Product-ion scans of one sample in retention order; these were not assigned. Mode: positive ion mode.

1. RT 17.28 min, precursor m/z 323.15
mz,intensity
196.062,100
163.985,55
218.030,50
159.090,46
179.962,39
251.979,37
234.008,36
152.943,33
249.979,23
170.914,21
132.079,21
241.997,17
172.911,17
301.150,16

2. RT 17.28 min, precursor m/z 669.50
mz,intensity
196.062,100
234.015,42
413.085,40
429.062,24
218.039,24
391.113,14
447.033,11
414.086,11
201.121,11
415.082,10
608.137,9
445.032,9
624.115,8
197.065,7

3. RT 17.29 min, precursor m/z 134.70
mz,intensity
58.988,100
62.990,88
82.991,64
74.977,43
50.972,38
81.989,21
72.936,18
75.981,15
101.996,13
73.974,13
85.961,12
78.013,12
104.964,11
84.958,10

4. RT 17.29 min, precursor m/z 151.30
mz,intensity
72.937,100
57.934,49
59.930,23
102.928,21
87.904,18
62.990,17
55.934,16
61.010,14
74.935,12
120.918,11
135.030,10
117.914,10
71.929,8
84.042,8

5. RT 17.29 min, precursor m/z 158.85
mz,intensity
79.021,100
63.997,56
61.010,13
119.916,11
58.065,9
57.934,8
120.925,8
62.989,6
62.017,5
56.963,5
81.016,4

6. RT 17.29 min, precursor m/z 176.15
mz,intensity
101.002,100
134.955,33
79.019,22
72.936,11
102.927,10
57.933,9
56.941,9
101.920,8
55.934,8
120.921,7
70.066,7
132.936,6
101.999,5
61.011,5

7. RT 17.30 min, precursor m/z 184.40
mz,intensity
182.188,100
55.054,69
83.085,39
100.111,20
174.005,17
130.950,4

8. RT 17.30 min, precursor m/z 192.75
mz,intensity
100.075,100
114.090,29
70.064,22
189.982,17
152.035,13
56.049,10
176.001,9
108.008,7
174.004,7
175.005,7
118.923,7
87.067,7
79.020,6
119.916,6

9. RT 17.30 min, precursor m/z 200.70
mz,intensity
100.074,100
197.064,100
198.056,74
135.948,62
101.077,47
57.934,37
119.916,32
137.940,27
120.922,27
70.063,24
79.022,19
199.128,17
163.953,17
115.093,15

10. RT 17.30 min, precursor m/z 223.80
mz,intensity
103.005,100
146.994,57
142.990,39
196.061,16
127.968,14
104.005,9
79.020,9
147.993,8
130.961,7
61.009,7
105.001,7
100.074,7
100.988,6
148.991,6

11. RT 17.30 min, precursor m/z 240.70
mz,intensity
163.984,100
148.961,78
218.030,39
196.061,38
165.981,18
164.984,16
85.972,13
150.957,13
149.960,13
174.003,10
84.958,6
168.913,5
100.074,4

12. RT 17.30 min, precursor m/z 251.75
mz,intensity
196.061,100
170.914,90
218.031,85
168.914,64
234.007,59
172.911,55
153.891,50
119.916,38
134.943,36
174.004,34
155.889,32
220.028,20
219.031,18
120.922,16

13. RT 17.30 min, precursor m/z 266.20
mz,intensity
196.061,100
101.949,49
133.946,32
118.923,29
251.980,28
179.960,28
134.939,26
249.976,24
180.980,19
117.020,17
100.073,16
195.945,15
136.953,15
196.974,15

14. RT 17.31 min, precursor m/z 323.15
mz,intensity
196.062,100
163.984,60
218.031,52
159.089,46
234.008,44
251.980,38
179.961,37
152.943,37
170.915,28
132.079,23
249.979,21
172.911,20
144.079,20
241.995,17

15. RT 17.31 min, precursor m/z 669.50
mz,intensity
196.062,100
234.015,47
413.084,41
218.039,25
429.061,25
391.111,15
447.031,12
414.086,10
201.121,10
415.081,10
445.031,9
608.136,9
624.114,8
296.042,7

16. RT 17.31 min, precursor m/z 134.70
mz,intensity
58.988,100
62.990,96
82.991,52
74.978,45
50.972,38
81.989,26
72.937,18
85.961,13
73.974,12
102.968,12
84.958,11
75.980,11
57.934,11
78.013,10

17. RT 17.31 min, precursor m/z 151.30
mz,intensity
72.936,100
57.934,46
102.928,23
59.929,17
55.934,16
62.989,15
87.905,14
74.935,13
116.907,10
61.010,10
120.923,10
130.949,9
135.030,9
139.940,8

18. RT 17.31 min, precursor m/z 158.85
mz,intensity
79.020,100
63.997,55
61.009,14
119.917,13
58.064,8
57.934,7
62.989,5
120.924,5
62.018,5
81.015,5
100.074,4

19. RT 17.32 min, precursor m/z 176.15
mz,intensity
101.002,100
134.952,31
79.020,24
57.933,11
102.929,10
72.936,9
70.065,9
56.941,9
101.921,7
101.998,7
121.912,6
135.948,6
132.939,6
120.923,6

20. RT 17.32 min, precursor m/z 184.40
mz,intensity
182.188,100
55.054,66
83.085,40
174.004,32
100.111,22
130.950,7
102.969,4
79.020,4
56.056,4

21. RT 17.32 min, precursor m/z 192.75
mz,intensity
100.075,100
114.090,29
70.064,23
189.983,18
152.035,15
56.049,11
176.001,9
174.005,8
119.918,7
175.005,7
108.011,6
79.020,6
118.923,6
87.067,6

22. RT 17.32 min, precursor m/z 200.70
mz,intensity
197.063,100
100.075,99
198.056,76
135.948,64
101.078,64
119.914,34
57.934,32
120.923,29
137.942,28
70.064,26
199.126,21
163.953,18
79.020,18
56.049,16

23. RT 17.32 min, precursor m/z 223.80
mz,intensity
103.004,100
146.994,65
142.990,37
127.966,17
196.060,16
104.005,13
105.001,13
148.990,9
130.960,9
79.020,8
147.999,8
100.075,8
87.982,8
100.988,6

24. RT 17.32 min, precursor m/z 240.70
mz,intensity
163.984,100
148.961,79
196.062,38
218.029,36
165.982,19
164.986,14
85.973,14
150.958,13
149.962,11
174.004,8
168.914,6
84.959,4
100.074,4

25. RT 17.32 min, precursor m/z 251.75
mz,intensity
196.062,100
170.915,94
218.029,88
168.915,61
234.008,56
172.911,52
153.891,45
119.915,38
134.941,36
155.891,33
174.005,32
100.075,21
219.031,19
220.028,19

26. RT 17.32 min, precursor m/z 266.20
mz,intensity
196.062,100
101.949,42
133.946,30
134.939,26
179.961,25
118.923,23
117.020,21
251.979,20
249.978,18
180.981,15
100.074,15
136.953,15
79.020,14
196.975,11

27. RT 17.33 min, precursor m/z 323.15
mz,intensity
196.061,100
163.985,64
218.031,51
234.008,43
152.943,42
179.961,40
251.981,38
170.915,27
159.090,26
249.977,24
172.912,18
241.997,18
253.977,17
132.079,15

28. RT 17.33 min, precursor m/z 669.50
mz,intensity
196.062,100
234.015,45
413.085,40
429.062,25
218.039,24
391.113,16
447.032,11
414.086,10
415.081,9
608.137,9
445.031,9
624.115,8
201.121,7
197.065,7

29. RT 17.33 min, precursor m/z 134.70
mz,intensity
62.989,100
58.988,99
82.991,56
74.978,45
50.972,37
81.989,29
72.937,16
73.974,14
102.970,14
84.958,14
75.980,13
78.012,13
85.961,12
101.995,12

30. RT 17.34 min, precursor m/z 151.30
mz,intensity
72.936,100
57.934,42
102.927,30
59.929,23
87.905,16
62.989,15
55.933,15
74.935,14
117.915,14
61.009,12
120.922,12
116.906,11
137.942,10
130.949,8

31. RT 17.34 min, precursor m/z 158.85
mz,intensity
79.021,100
63.998,67
61.010,18
119.917,15
58.065,7
120.921,6
57.934,6
56.964,6
100.073,6
62.988,5
62.016,5

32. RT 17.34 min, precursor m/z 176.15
mz,intensity
101.002,100
134.954,33
79.020,28
101.921,11
72.937,11
56.941,10
102.929,10
55.933,9
57.934,8
120.921,7
121.909,7
101.996,6
70.065,6
58.987,5

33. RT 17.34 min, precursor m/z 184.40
mz,intensity
182.188,100
55.054,76
174.005,69
83.085,47
100.111,25
130.951,14
119.000,9
79.020,9
102.968,8
108.027,7
175.006,6
100.991,6
84.959,6
181.950,5

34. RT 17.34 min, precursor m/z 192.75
mz,intensity
100.075,100
114.091,28
70.065,22
189.982,17
152.034,12
56.049,10
174.003,10
176.002,7
108.009,6
118.923,6
119.917,6
87.067,6
86.059,6
175.004,5

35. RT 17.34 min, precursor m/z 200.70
mz,intensity
197.062,100
100.075,77
198.059,63
101.077,54
135.945,49
154.063,32
120.923,30
119.916,26
57.934,23
137.944,22
56.050,18
79.020,18
59.930,15
163.950,14

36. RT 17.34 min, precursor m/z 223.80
mz,intensity
103.005,100
146.995,65
142.990,42
104.006,21
105.002,20
196.060,19
127.967,16
148.992,11
79.020,11
100.073,11
130.958,9
147.994,8
87.982,8
100.988,8

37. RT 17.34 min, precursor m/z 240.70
mz,intensity
163.985,100
148.961,72
218.031,36
196.061,36
165.981,19
164.985,16
150.959,13
85.972,11
149.961,10
174.005,9
84.959,5
100.074,5
168.913,5

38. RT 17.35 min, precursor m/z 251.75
mz,intensity
196.061,100
218.030,89
170.914,89
168.915,66
172.910,54
234.007,54
153.892,47
134.942,36
174.005,35
119.916,34
155.889,33
220.029,21
219.032,20
100.074,18

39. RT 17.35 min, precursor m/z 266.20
mz,intensity
196.062,100
101.949,47
133.946,37
134.940,32
118.923,29
251.980,29
179.961,27
249.978,23
100.074,20
117.021,20
180.981,18
195.944,16
79.021,14
196.975,14

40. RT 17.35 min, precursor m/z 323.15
mz,intensity
196.062,100
163.984,57
218.031,50
234.008,38
179.962,37
152.943,35
251.981,34
86.096,23
249.977,23
170.915,21
241.997,17
253.976,17
172.912,17
296.041,14

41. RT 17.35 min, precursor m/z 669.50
mz,intensity
196.062,100
234.016,47
413.086,41
429.064,25
218.040,24
391.114,15
447.034,11
415.083,10
414.087,10
608.138,9
445.033,9
624.115,8
197.065,7
296.044,7

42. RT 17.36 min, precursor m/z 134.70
mz,intensity
58.988,100
62.990,82
82.991,52
74.977,43
50.972,35
81.990,27
75.980,16
72.937,16
84.957,14
73.974,14
104.966,12
101.997,11
85.962,11
78.011,11

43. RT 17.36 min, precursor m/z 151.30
mz,intensity
72.937,100
57.934,40
87.905,19
59.930,19
102.928,18
62.989,15
55.934,13
61.010,10
100.912,9
135.029,9
74.934,9
135.924,9
132.936,8
130.950,8

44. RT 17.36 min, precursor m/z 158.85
mz,intensity
79.021,100
63.997,61
61.010,14
119.916,11
57.934,7
58.065,6
62.989,5
62.018,5
120.924,5
56.964,5
135.947,4
100.075,4

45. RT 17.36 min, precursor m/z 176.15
mz,intensity
101.002,100
134.954,27
79.020,16
70.063,8
57.935,8
72.937,8
55.933,7
102.929,6
56.941,6
101.996,6
101.921,5
58.986,5
118.926,5
135.946,4

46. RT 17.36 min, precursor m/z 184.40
mz,intensity
174.005,100
182.188,62
55.054,46
83.084,24
130.950,19
79.020,15
119.000,14
100.111,12
108.028,12
102.970,12
175.006,11
100.989,9
84.958,8
56.050,6

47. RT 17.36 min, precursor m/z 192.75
mz,intensity
100.075,100
114.090,29
70.065,21
189.982,18
152.035,12
56.050,12
176.002,9
174.004,8
175.005,7
119.917,7
108.009,7
118.923,7
86.059,6
79.020,6

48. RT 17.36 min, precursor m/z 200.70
mz,intensity
197.062,100
198.057,70
100.075,68
154.063,59
101.077,52
135.946,51
57.934,46
120.923,28
119.916,25
155.069,23
79.020,22
115.092,18
137.942,17
163.952,17

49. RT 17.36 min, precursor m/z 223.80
mz,intensity
103.005,100
146.994,66
142.990,27
105.002,17
196.061,16
104.005,16
127.968,13
148.990,11
79.021,9
147.993,8
87.982,7
130.959,7
61.010,6
128.944,5

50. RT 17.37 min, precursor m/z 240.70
mz,intensity
163.984,100
148.961,88
218.029,52
196.062,49
165.981,20
164.984,16
150.957,14
149.961,14
85.971,12
174.005,11
84.958,7
100.074,6
168.915,6

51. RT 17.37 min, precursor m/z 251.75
mz,intensity
196.061,100
170.914,84
218.031,83
168.915,58
172.911,49
234.009,48
153.891,41
134.944,35
155.890,33
119.916,31
174.005,28
100.074,18
220.028,17
219.030,17

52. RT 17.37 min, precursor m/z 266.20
mz,intensity
196.061,100
101.949,47
134.940,39
133.946,35
118.923,31
251.978,30
249.979,26
117.021,21
179.961,21
100.075,20
180.982,19
136.953,18
79.020,15
195.942,15

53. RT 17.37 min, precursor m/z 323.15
mz,intensity
196.062,100
163.984,54
218.030,47
234.008,44
251.981,42
179.961,39
152.943,36
86.096,33
120.080,25
170.916,25
249.979,24
172.911,18
253.977,18
241.997,17

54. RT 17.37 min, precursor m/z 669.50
mz,intensity
196.062,100
234.015,43
413.085,41
429.062,25
218.039,24
391.114,14
447.033,11
414.086,10
415.082,10
624.116,9
608.138,9
445.032,9
197.065,7
296.044,6

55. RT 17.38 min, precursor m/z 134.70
mz,intensity
58.988,100
62.990,89
82.991,52
74.977,38
50.972,32
81.990,24
72.937,19
75.980,13
73.974,12
85.961,12
84.958,11
102.967,11
101.997,11
78.013,9

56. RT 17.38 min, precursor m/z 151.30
mz,intensity
72.936,100
57.934,39
59.930,28
102.929,27
87.906,20
62.988,18
55.933,15
74.935,14
61.011,13
84.959,12
117.913,11
61.928,10
130.951,10
71.928,8

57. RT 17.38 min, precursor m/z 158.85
mz,intensity
79.021,100
63.997,55
61.010,16
119.917,10
120.924,6
58.064,6
56.965,6
57.934,5
62.018,5
59.929,5
62.989,5
81.015,4

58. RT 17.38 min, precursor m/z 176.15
mz,intensity
101.002,100
134.953,41
79.020,20
101.999,14
55.933,12
72.937,11
56.942,10
102.927,9
70.064,9
101.920,8
132.938,7
57.934,7
58.987,7
61.010,5

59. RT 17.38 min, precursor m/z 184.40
mz,intensity
174.005,100
182.188,35
55.054,25
130.952,23
79.020,17
102.969,15
119.000,14
83.086,14
175.006,12
108.029,11
84.958,8
181.952,8
56.049,7
100.990,7

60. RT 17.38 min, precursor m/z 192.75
mz,intensity
100.075,100
114.090,29
70.065,23
189.982,22
152.035,14
56.050,12
176.001,8
175.005,7
174.004,7
119.917,7
87.067,7
108.009,7
86.059,6
118.922,5

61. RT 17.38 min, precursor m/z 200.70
mz,intensity
154.063,100
198.055,97
197.064,96
100.074,90
101.078,57
135.946,53
120.922,34
119.915,30
57.934,29
155.068,28
163.952,21
137.942,20
79.019,19
70.065,18

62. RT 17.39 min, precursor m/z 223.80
mz,intensity
103.004,100
146.993,64
142.990,30
196.060,15
105.001,15
104.006,14
127.966,14
100.988,11
79.021,11
148.989,10
87.981,9
130.958,9
147.994,7
128.945,7

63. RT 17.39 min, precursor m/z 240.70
mz,intensity
163.984,100
148.961,78
218.030,41
196.061,41
165.981,21
164.985,15
85.971,13
150.958,13
149.962,10
174.004,7
84.958,6
168.915,5
100.075,5

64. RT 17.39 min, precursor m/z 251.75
mz,intensity
196.062,100
218.031,88
170.914,86
168.914,54
234.007,49
172.911,46
153.891,44
155.891,34
119.916,31
134.942,31
174.004,30
219.032,17
220.028,16
100.075,16

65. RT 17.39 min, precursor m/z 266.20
mz,intensity
196.061,100
101.948,41
133.947,36
134.940,33
118.923,28
249.977,26
251.978,25
179.961,24
117.020,19
100.074,19
180.981,17
79.020,17
136.935,13
196.973,12

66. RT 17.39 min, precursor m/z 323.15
mz,intensity
196.062,100
163.984,56
218.031,50
234.007,42
251.980,40
188.068,39
120.080,38
86.096,37
179.961,37
152.943,35
170.914,24
249.979,24
172.911,18
241.997,17

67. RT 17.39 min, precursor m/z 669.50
mz,intensity
196.062,100
234.015,45
413.085,43
429.063,26
218.039,24
391.114,14
447.032,11
414.086,11
415.083,11
445.032,10
608.138,9
624.113,9
197.065,7
296.043,7

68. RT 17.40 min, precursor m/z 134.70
mz,intensity
58.988,100
62.990,95
82.991,60
74.978,48
50.972,39
81.989,25
72.936,21
75.980,15
86.956,14
102.969,12
101.996,12
73.974,11
85.962,11
84.958,10

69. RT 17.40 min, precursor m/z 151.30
mz,intensity
72.936,100
57.934,40
102.928,26
59.929,24
62.990,18
87.904,16
55.933,16
74.935,13
61.010,12
117.915,12
135.025,10
132.939,8
130.950,8
137.943,8

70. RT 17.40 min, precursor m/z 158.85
mz,intensity
79.020,100
63.997,55
61.010,15
119.917,10
58.064,7
56.964,7
62.989,6
57.934,6
120.924,5
62.019,5
81.016,4

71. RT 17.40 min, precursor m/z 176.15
mz,intensity
101.002,100
134.955,34
79.020,26
72.937,12
57.935,10
56.941,8
102.926,8
58.987,7
101.998,7
132.937,7
135.950,6
70.065,6
61.012,6
117.021,6

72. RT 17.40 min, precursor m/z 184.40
mz,intensity
174.004,100
130.952,19
182.188,16
79.020,15
119.000,13
102.968,13
175.005,11
55.054,10
108.028,10
56.050,9
83.085,8
100.990,7
84.958,7
181.952,7

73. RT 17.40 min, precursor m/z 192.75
mz,intensity
100.075,100
114.090,27
70.065,22
189.982,18
152.035,13
56.049,11
176.002,9
108.010,8
174.004,7
119.916,7
79.020,7
175.005,6
118.923,6
86.060,5

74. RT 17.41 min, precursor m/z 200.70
mz,intensity
154.062,100
197.065,99
100.074,76
198.061,71
135.947,57
101.078,52
155.069,51
120.922,37
57.934,34
119.917,25
137.940,24
70.065,23
163.952,21
115.093,20

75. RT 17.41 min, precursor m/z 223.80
mz,intensity
103.005,100
146.995,70
142.989,28
196.062,16
104.007,15
105.001,15
127.967,13
147.994,10
79.020,8
100.075,7
61.010,6
130.959,6
87.981,6
100.989,5

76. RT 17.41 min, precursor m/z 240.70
mz,intensity
163.984,100
148.961,80
218.030,47
196.061,45
165.982,18
164.985,14
150.957,13
85.971,12
174.004,9
149.961,9
84.958,7
168.914,5
100.074,5

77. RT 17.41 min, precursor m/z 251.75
mz,intensity
196.061,100
218.031,86
170.915,82
234.007,55
168.915,49
172.911,43
153.892,38
134.940,35
174.004,29
155.891,29
119.916,26
100.075,18
220.028,18
219.030,16

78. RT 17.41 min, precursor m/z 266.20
mz,intensity
196.062,100
101.949,40
134.940,35
133.947,34
118.923,28
251.981,27
249.976,23
179.961,20
180.982,20
136.953,19
117.020,19
79.020,16
100.074,16
195.944,14

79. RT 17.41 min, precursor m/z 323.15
mz,intensity
188.069,100
196.062,88
120.079,66
163.985,48
86.096,48
218.030,44
234.008,44
251.981,36
205.095,35
179.962,34
177.100,34
152.943,33
146.058,31
170.915,20

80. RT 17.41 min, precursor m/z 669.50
mz,intensity
196.062,100
234.015,44
413.086,43
429.063,25
218.039,23
391.115,14
447.033,12
497.228,12
414.087,10
415.082,10
445.033,10
608.137,9
624.116,9
481.255,7

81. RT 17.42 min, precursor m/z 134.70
mz,intensity
58.988,100
62.990,91
82.991,62
74.978,42
50.972,40
81.990,24
72.937,19
75.980,18
73.974,16
84.958,13
102.969,13
86.956,12
78.013,11
101.995,10

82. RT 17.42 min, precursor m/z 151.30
mz,intensity
72.937,100
57.934,44
59.931,22
102.928,21
62.990,19
87.906,18
55.934,16
74.935,11
71.929,10
117.914,9
130.951,9
61.010,9
132.939,8
120.924,8

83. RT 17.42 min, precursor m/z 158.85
mz,intensity
79.021,100
63.998,57
61.010,15
119.917,11
57.935,7
58.065,6
62.989,6
120.923,5
100.076,5
81.018,5
135.948,4
56.964,4

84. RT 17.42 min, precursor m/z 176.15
mz,intensity
101.002,100
134.954,40
79.020,25
72.936,11
57.934,9
55.934,9
101.919,8
102.928,8
101.999,8
70.064,7
135.946,7
132.939,7
56.941,6
121.912,6

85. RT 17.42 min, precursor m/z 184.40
mz,intensity
174.005,100
130.950,18
119.000,15
102.970,15
79.020,15
175.006,14
108.029,10
182.188,9
100.990,8
181.952,8
55.054,8
84.958,7
100.074,6
83.084,6

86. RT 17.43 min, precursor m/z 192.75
mz,intensity
100.075,100
114.090,26
70.065,24
189.982,21
152.036,14
56.049,12
174.003,9
176.002,9
175.007,8
108.010,7
119.918,6
118.923,6
87.068,6
79.021,6

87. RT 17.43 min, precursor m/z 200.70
mz,intensity
197.064,100
154.063,97
100.075,78
198.058,72
101.078,54
135.945,52
120.923,44
57.934,36
155.068,27
119.917,22
70.064,21
79.020,20
114.089,20
137.942,19

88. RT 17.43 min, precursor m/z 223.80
mz,intensity
103.005,100
146.994,65
142.989,32
196.060,15
105.002,15
104.006,12
127.966,12
147.995,9
148.989,9
79.020,9
100.988,8
100.074,7
130.960,6
128.944,6

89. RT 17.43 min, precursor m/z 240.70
mz,intensity
163.984,100
148.961,77
218.030,50
196.061,44
165.981,21
164.984,17
150.957,14
85.971,13
174.004,9
149.961,9
84.959,7
100.075,7
168.915,6
162.971,5

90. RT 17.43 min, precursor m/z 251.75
mz,intensity
196.062,100
170.914,88
218.030,85
168.915,59
234.008,57
172.911,48
153.892,42
134.944,34
174.005,33
119.916,31
155.890,30
219.030,18
100.074,18
220.026,18

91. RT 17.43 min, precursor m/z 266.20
mz,intensity
196.061,100
101.948,42
133.947,39
134.939,38
251.980,30
249.981,30
118.923,29
179.961,27
117.019,21
195.945,21
100.075,19
136.954,18
79.020,17
180.981,15

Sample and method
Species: Brachypodium distachyon
MS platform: TripleTOF 6600
Preparation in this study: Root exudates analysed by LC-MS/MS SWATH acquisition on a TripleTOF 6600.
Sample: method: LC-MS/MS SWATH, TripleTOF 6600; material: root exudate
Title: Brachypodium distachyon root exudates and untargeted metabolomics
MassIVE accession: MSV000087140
